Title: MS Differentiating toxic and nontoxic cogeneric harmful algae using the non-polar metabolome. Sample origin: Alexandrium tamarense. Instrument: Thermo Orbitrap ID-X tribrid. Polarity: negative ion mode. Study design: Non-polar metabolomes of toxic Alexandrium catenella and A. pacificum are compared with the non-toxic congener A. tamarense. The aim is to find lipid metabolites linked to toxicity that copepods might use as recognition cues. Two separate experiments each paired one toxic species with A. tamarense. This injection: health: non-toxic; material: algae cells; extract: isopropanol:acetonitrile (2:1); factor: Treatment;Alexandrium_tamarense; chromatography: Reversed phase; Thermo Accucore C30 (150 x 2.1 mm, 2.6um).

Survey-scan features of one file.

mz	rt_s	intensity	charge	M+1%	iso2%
939.475	125	7.4e4	-	-	-
469.285	125	3.4e5	1	27	-
877.499	125	2.0e5	-	-	-
911.505	125	1.9e5	-	-	-
395.259	125	1.8e5	1	31	-
809.436	125	1.6e5	1	53	-
173.435	125	1.4e5	-	-	-
707.161	125	1.4e5	-	-	-
665.325	125	1.3e5	-	-	-
381.247	125	1.2e5	-	-	-
903.476	125	9.5e4	-	-	-
1084.493	125	9.1e4	-	-	-
156.981	125	8.7e4	-	-	-
660.396	125	8.5e4	-	-	-
678.363	125	8.3e4	-	-	-
367.231	125	8.3e4	-	-	-
268.986	125	7.8e4	-	-	-
948.533	125	7.3e4	1	60	-
695.380	125	7.2e4	-	-	-
1083.490	125	7.2e4	-	-	-
983.484	125	7.1e4	-	-	-
790.511	126	3.5e5	1	43	-
375.236	126	2.7e5	-	-	-
513.311	126	2.6e5	-	-	-
538.316	126	2.5e5	-	-	-
401.254	126	1.7e5	-	-	-
807.457	126	1.3e5	-	-	-
876.447	126	1.3e5	-	-	-
963.496	126	1.3e5	1	52	-
458.162	126	1.1e5	-	-	-
756.490	126	1.1e5	1	52	-
1043.499	126	1.1e5	1	70	-
697.396	126	9.8e4	-	-	-
702.195	126	8.4e4	-	-	-
244.986	126	8.1e4	-	-	-
515.015	126	7.7e4	-	-	-
833.425	126	7.5e4	-	-	-
796.486	126	7.3e4	-	-	-
513.020	126	7.2e4	-	-	-
813.945	127	1.9e5	-	-	-
1279.355	127	1.7e5	1	83	53
713.331	127	1.6e5	-	-	-
401.235	127	1.5e5	-	-	-
557.335	127	1.4e5	-	-	-
610.473	127	1.4e5	-	-	-
836.517	127	1.0e5	-	-	-
987.515	127	1.0e5	1	67	-
501.287	127	9.8e4	-	-	-
611.320	127	9.4e4	-	-	-
537.018	127	7.9e4	-	-	-
410.236	127	7.1e4	-	-	-
841.438	127	3.0e5	1	49	-
912.508	127	1.3e5	-	-	-
589.322	127	1.2e5	-	-	-
439.286	127	1.1e5	-	-	-
439.244	127	1.1e5	-	-	-
192.989	127	1.1e5	-	-	-
775.430	127	1.0e5	-	-	-
345.104	127	1.0e5	-	-	-
468.232	127	8.8e4	-	-	-
1263.775	127	8.4e4	-	-	-
739.431	128	2.9e5	1	38	-
437.247	128	2.2e5	-	-	-
772.501	128	1.9e5	1	48	-
1269.530	128	1.6e5	-	-	-
711.501	128	1.6e5	1	35	-
924.569	128	1.4e5	-	-	-
915.416	128	1.2e5	-	-	-
341.212	128	1.1e5	-	-	-
880.543	128	1.1e5	-	-	-
882.450	128	9.6e4	-	-	-
740.459	128	7.7e4	-	-	-
350.988	128	7.5e4	-	-	-
739.395	128	7.4e4	-	-	-
367.003	128	7.1e4	-	-	-
662.346	128	3.7e5	1	44	-
423.291	128	3.1e5	1	27	-
719.140	128	2.2e5	1	46	48
401.270	128	2.1e5	1	28	-
159.975	128	1.8e5	-	-	-
291.008	128	1.5e5	-	-	-
941.491	128	1.3e5	1	60	-
411.348	128	8.4e4	-	-	-
785.412	128	7.7e4	-	-	-
501.036	128	7.5e4	-	-	-
973.558	128	7.4e4	-	-	-
877.461	129	2.8e5	-	-	-
799.512	129	1.1e5	-	-	-
744.454	129	1.0e5	-	-	-
475.268	129	9.8e4	-	-	-
481.013	129	7.4e4	-	-	-
886.469	129	7.2e4	-	-	-
987.496	129	3.0e5	1	64	-
866.510	129	2.9e5	-	-	-
723.417	129	2.7e5	1	32	-
903.440	129	2.3e5	1	42	-
447.276	129	1.8e5	-	-	-
967.544	129	1.8e5	1	42	-
962.564	129	1.7e5	1	75	-
713.389	129	1.1e5	-	-	-
511.269	129	9.4e4	-	-	-
588.375	129	8.7e4	-	-	-
577.031	129	8.4e4	-	-	-
865.462	129	7.2e4	-	-	-
569.022	129	7.2e4	-	-	-
696.433	129	7.1e4	-	-	-
862.470	130	3.9e5	-	-	-
195.811	130	3.8e5	-	-	-
170.833	130	3.3e5	-	-	-
199.805	130	2.5e5	-	-	-
788.496	130	2.3e5	1	28	-
678.443	130	1.7e5	-	-	-
922.554	130	1.4e5	-	-	-
562.111	130	1.4e5	-	-	-
564.108	130	1.3e5	-	-	-
972.554	130	1.1e5	-	-	-
1305.712	130	1.0e5	-	-	-
719.257	130	1.0e5	-	-	-
285.001	130	1.0e5	-	-	-
883.449	130	8.5e4	-	-	-
401.005	130	8.2e4	-	-	-
409.332	130	7.8e4	-	-	-
320.998	130	7.1e4	-	-	-
395.247	130	4.1e5	1	29	-
172.830	130	2.6e5	-	-	-
168.836	130	2.2e5	-	-	-
1283.546	130	1.8e5	1	95	-
964.580	130	1.8e5	1	76	-
686.448	130	1.7e5	1	68	-
765.410	130	1.3e5	1	61	-
505.354	130	1.0e5	-	-	-
564.344	130	9.2e4	-	-	-
1063.046	130	8.7e4	-	-	-
787.428	131	1.5e5	1	49	-
867.513	131	1.4e5	-	-	-
172.832	131	1.1e5	-	-	-
590.391	131	7.1e4	-	-	-
862.533	131	2.7e5	1	52	-
1261.382	131	2.6e5	1	80	-
966.541	131	2.4e5	-	-	-
655.370	131	2.2e5	-	-	-
231.932	131	2.1e5	-	-	-
721.177	131	1.6e5	-	-	-
795.274	131	1.6e5	-	-	-
748.431	131	1.5e5	-	-	-
1443.645	131	1.4e5	-	-	-
789.443	131	1.3e5	1	50	-
878.465	131	1.3e5	-	-	-
944.480	131	1.1e5	-	-	-
799.429	131	1.1e5	-	-	-
918.990	131	1.1e5	-	-	-
910.589	131	1.0e5	-	-	-
1264.386	131	1.0e5	-	-	-
944.510	131	9.3e4	-	-	-
1021.539	131	9.0e4	-	-	-
1215.376	131	9.0e4	-	-	-
349.012	131	7.1e4	-	-	-
755.426	132	3.6e5	1	38	-
439.274	132	2.8e5	-	-	-
655.421	132	2.6e5	1	38	-
369.207	132	2.3e5	-	-	-
737.415	132	2.1e5	1	60	-
881.448	132	1.8e5	-	-	-
786.516	132	1.4e5	-	-	-
562.323	132	1.2e5	-	-	-
997.494	132	1.1e5	-	-	-
1726.065	132	1.0e5	1	93	-
674.412	133	1.7e5	1	39	-
748.370	133	1.6e5	2	68	-
459.312	133	1.1e5	-	-	-
1275.360	133	1.1e5	-	-	-
441.301	133	7.4e4	-	-	-
864.548	133	2.3e5	1	53	-
945.522	133	1.5e5	-	-	-
483.300	133	1.5e5	-	-	-
869.471	133	1.4e5	-	-	-
699.411	133	1.0e5	-	-	-
725.464	133	9.9e4	-	-	-
527.327	133	9.8e4	-	-	-
1075.510	133	9.3e4	-	-	-
801.444	133	8.9e4	-	-	-
390.268	133	8.6e4	-	-	-
1059.516	133	7.9e4	1	85	-
340.236	134	2.2e5	-	-	-
906.559	134	1.6e5	1	60	-
563.343	134	1.5e5	-	-	-
520.387	134	1.4e5	-	-	-
943.507	134	1.1e5	-	-	-
383.259	134	1.1e5	-	-	-
710.449	134	1.0e5	-	-	-
594.349	134	7.5e4	-	-	-
747.289	134	2.4e5	1	49	-
365.236	134	2.1e5	-	-	-
853.477	134	1.3e5	1	40	-
552.332	134	1.2e5	-	-	-
897.445	134	1.1e5	1	47	-
1710.108	134	9.5e4	1	104	-
401.005	134	9.3e4	-	-	-
467.375	134	8.0e4	-	-	-
404.302	134	7.2e4	-	-	-
